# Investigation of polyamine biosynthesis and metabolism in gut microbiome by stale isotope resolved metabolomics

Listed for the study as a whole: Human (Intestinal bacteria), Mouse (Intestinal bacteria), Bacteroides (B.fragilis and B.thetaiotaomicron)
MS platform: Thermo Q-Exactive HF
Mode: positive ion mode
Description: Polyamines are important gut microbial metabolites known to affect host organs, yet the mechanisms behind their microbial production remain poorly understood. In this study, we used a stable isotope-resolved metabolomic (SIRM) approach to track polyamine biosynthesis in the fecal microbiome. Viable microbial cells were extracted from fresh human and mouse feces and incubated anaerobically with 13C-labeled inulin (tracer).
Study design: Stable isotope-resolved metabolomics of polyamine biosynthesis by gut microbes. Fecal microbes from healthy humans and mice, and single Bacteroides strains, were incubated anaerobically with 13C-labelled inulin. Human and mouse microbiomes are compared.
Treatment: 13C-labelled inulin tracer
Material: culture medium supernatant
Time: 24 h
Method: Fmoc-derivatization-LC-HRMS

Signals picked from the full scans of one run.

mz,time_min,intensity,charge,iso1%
79.055,8.82,1.4e6,1,10
130.154,8.82,2.3e6,-,-
88.113,8.82,2.0e6,-,-
130.119,8.82,7.9e5,-,-
80.050,8.83,1.4e6,-,-
271.078,8.83,5.7e5,1,19
104.050,8.83,2.3e6,-,-
130.165,8.85,1.7e6,-,-
101.096,8.85,1.4e6,-,-
111.081,8.85,4.5e5,-,-
80.050,8.86,1.4e6,-,-
139.112,8.86,1.5e6,-,-
114.091,8.87,3.0e6,-,-
89.060,8.88,3.1e6,-,-
275.258,8.88,5.7e5,-,-
79.055,8.89,1.6e6,-,-
87.081,8.89,7.6e5,-,-
130.199,8.89,7.5e5,1,7
846.440,8.89,4.4e5,1,46
135.080,8.90,1.4e6,1,12
81.070,8.91,2.2e6,-,-
281.138,8.91,2.1e6,-,-
446.253,8.91,6.8e5,-,-
397.200,8.91,6.6e5,-,-
437.193,8.91,2.3e6,-,-
80.050,8.91,1.5e6,-,-
295.117,8.91,6.6e5,1,28
113.096,8.91,6.0e5,-,-
113.964,8.91,4.7e5,-,-
130.119,8.92,7.9e5,1,8
453.167,8.93,9.9e5,1,30
284.331,8.93,2.0e6,1,22
438.196,8.94,5.2e5,-,-
130.154,8.94,2.2e6,-,-
98.512,8.94,4.7e5,-,-
81.070,8.95,2.0e6,-,-
131.165,8.95,9.1e5,1,9
301.058,8.96,5.1e5,-,-
130.199,8.97,7.9e5,1,8
130.154,8.97,2.5e6,-,-
371.196,8.98,2.7e6,1,23
81.070,8.99,2.0e6,-,-
136.021,8.99,1.7e6,-,-
364.094,9.00,7.8e5,-,-
88.113,9.01,2.1e6,-,-
80.050,9.01,1.5e6,-,-
79.055,9.01,1.6e6,-,-
102.092,9.02,8.2e5,-,-
130.154,9.03,2.4e6,-,-
114.091,9.04,3.1e6,-,-
415.186,9.04,8.3e5,1,24
183.080,9.05,2.8e6,1,13
81.070,9.05,2.2e6,-,-
116.053,9.05,1.7e6,-,-
130.154,9.06,2.3e6,-,-
95.086,9.06,6.5e5,-,-
131.157,9.06,9.0e5,-,-
130.119,9.06,8.2e5,-,-
130.198,9.06,6.3e5,-,-
104.050,9.07,2.4e6,1,8
79.055,9.07,1.6e6,-,-
111.117,9.07,1.3e6,-,-
129.127,9.08,1.8e6,-,-
136.021,9.08,1.8e6,-,-
406.125,9.08,5.4e5,1,35
121.065,9.09,1.2e6,1,12
193.101,9.09,1.0e6,1,15
130.199,9.09,8.0e5,-,-
102.128,9.09,2.2e6,-,-
382.141,9.09,7.6e5,1,25
186.185,9.09,5.0e5,-,-
197.153,9.09,4.6e5,-,-
88.112,9.10,2.2e6,-,-
178.077,9.10,1.4e6,-,-
378.094,9.10,5.6e5,1,33
198.185,9.10,4.4e5,-,-
376.057,9.10,3.0e6,-,-
392.110,9.10,2.5e6,1,22
316.094,9.10,9.2e5,1,28
116.034,9.11,2.2e6,1,6
383.159,9.12,1.6e6,-,-
369.144,9.12,7.2e5,-,-
97.065,9.12,5.4e5,-,-
377.061,9.13,6.3e5,-,-
268.133,9.13,4.6e5,-,-
362.090,9.13,4.4e5,-,-
81.070,9.13,2.1e6,-,-
130.154,9.14,2.3e6,-,-
83.086,9.14,6.8e5,-,-
130.154,9.15,2.6e6,-,-
136.021,9.15,1.8e6,-,-
130.199,9.15,7.9e5,-,-
326.174,9.15,5.0e5,-,-
89.060,9.17,3.1e6,-,-
114.091,9.17,3.0e6,-,-
101.096,9.17,1.5e6,-,-
80.050,9.17,1.4e6,-,-
79.055,9.19,1.6e6,-,-
130.119,9.19,7.8e5,1,7
114.091,9.19,2.9e6,-,-
